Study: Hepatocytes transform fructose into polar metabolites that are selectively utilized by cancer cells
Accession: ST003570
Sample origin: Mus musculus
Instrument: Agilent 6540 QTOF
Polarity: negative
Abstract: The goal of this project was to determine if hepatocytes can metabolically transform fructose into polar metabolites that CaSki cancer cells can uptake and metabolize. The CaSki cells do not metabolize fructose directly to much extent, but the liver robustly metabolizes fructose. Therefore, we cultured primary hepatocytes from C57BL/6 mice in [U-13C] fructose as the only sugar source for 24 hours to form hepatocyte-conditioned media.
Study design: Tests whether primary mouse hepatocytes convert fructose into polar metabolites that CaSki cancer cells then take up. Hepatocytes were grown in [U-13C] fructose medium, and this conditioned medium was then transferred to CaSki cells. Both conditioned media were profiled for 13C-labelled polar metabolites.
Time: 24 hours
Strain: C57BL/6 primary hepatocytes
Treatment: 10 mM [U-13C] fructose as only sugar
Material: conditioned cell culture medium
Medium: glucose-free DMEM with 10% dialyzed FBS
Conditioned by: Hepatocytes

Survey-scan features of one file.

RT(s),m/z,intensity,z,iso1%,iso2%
196,713.372,1.0e3,-,-,-
196,614.841,9.8e2,-,-,-
196,958.805,8.8e2,-,-,-
196,490.970,8.3e2,-,-,-
196,883.851,7.6e2,-,-,-
197,685.208,2.4e3,-,-,-
197,377.125,1.7e3,-,-,-
197,134.976,1.5e3,-,-,-
197,520.900,1.3e3,-,-,-
197,766.892,1.2e3,-,-,-
197,733.358,1.2e3,-,-,-
197,395.471,1.2e3,-,-,-
197,1254.725,1.1e3,-,-,-
197,280.986,1.1e3,-,-,-
197,1082.723,1.0e3,-,-,-
197,448.974,9.8e2,-,-,-
197,328.931,9.2e2,-,-,-
197,1020.812,8.4e2,-,-,-
197,340.957,8.2e2,-,-,-
197,894.835,7.8e2,-,-,-
197,713.903,7.3e2,-,-,-
198,132.049,2.2e3,-,-,-
198,580.016,2.0e3,-,-,-
198,415.462,1.8e3,-,-,-
198,216.972,1.8e3,-,-,-
198,521.430,1.7e3,-,-,-
198,746.885,1.7e3,-,-,-
198,685.981,1.7e3,-,-,-
198,375.120,1.5e3,-,-,-
198,512.970,1.2e3,-,-,-
198,403.949,1.2e3,-,-,-
198,470.985,1.1e3,-,-,-
198,819.865,1.1e3,-,-,-
198,277.108,1.1e3,-,-,-
198,861.325,1.0e3,-,-,-
198,1338.709,1.0e3,-,-,-
198,95.060,7.4e2,-,-,-
198,925.826,7.0e2,-,-,-
199,335.967,2.4e3,-,-,-
199,415.456,2.0e3,-,-,-
199,474.051,1.9e3,-,-,-
199,1042.801,1.7e3,-,-,-
199,852.852,1.7e3,-,-,-
199,535.968,1.6e3,-,-,-
199,576.951,1.6e3,-,-,-
199,558.036,1.4e3,-,-,-
199,452.069,1.4e3,-,-,-
199,819.334,1.4e3,-,-,-
199,601.999,1.4e3,-,-,-
199,861.860,1.3e3,-,-,-
199,543.427,1.2e3,-,-,-
199,133.053,1.2e3,-,-,-
199,142.016,1.2e3,-,-,-
199,243.066,1.2e3,-,-,-
199,430.088,1.1e3,-,-,-
199,664.000,1.1e3,-,-,-
199,523.960,1.1e3,-,-,-
199,376.124,1.0e3,-,-,-
199,501.949,1.0e3,-,-,-
199,496.035,9.8e2,-,-,-
199,1193.821,9.8e2,-,-,-
199,808.338,8.8e2,-,-,-
199,884.387,8.8e2,-,-,-
199,509.916,8.6e2,-,-,-
199,594.971,8.4e2,-,-,-
199,944.765,8.3e2,-,-,-
199,747.957,8.2e2,-,-,-
199,808.877,7.9e2,-,-,-
199,989.823,7.9e2,-,-,-
200,152.022,2.0e3,-,-,-
200,931.754,1.6e3,-,-,-
200,1148.765,1.5e3,-,-,-
200,646.854,1.2e3,-,-,-
200,201.115,1.2e3,-,-,-
200,721.839,1.1e3,-,-,-
200,657.865,1.0e3,-,-,-
200,892.799,1.0e3,-,-,-
200,203.871,9.9e2,-,-,-
200,724.908,9.8e2,-,-,-
200,769.966,9.5e2,-,-,-
200,1126.778,9.5e2,-,-,-
200,755.898,8.7e2,-,-,-
200,122.004,8.0e2,-,-,-
200,554.964,7.1e2,-,-,-
201,732.828,1.7e3,-,-,-
201,786.344,1.2e3,2,98,-
201,469.917,1.2e3,-,-,-
201,468.150,1.2e3,-,-,-
201,238.930,9.9e2,-,-,-
201,1277.795,9.5e2,-,-,-
201,998.754,9.0e2,-,-,-
201,107.935,7.4e2,-,-,-
202,444.977,1.8e3,-,-,-
202,349.128,1.4e3,-,-,-
202,89.025,1.3e3,-,-,-
202,428.840,1.1e3,-,-,-
203,342.104,2.1e3,-,-,-
203,707.192,1.0e3,-,-,-
203,280.990,8.9e2,-,-,-
203,149.004,8.7e2,-,-,-
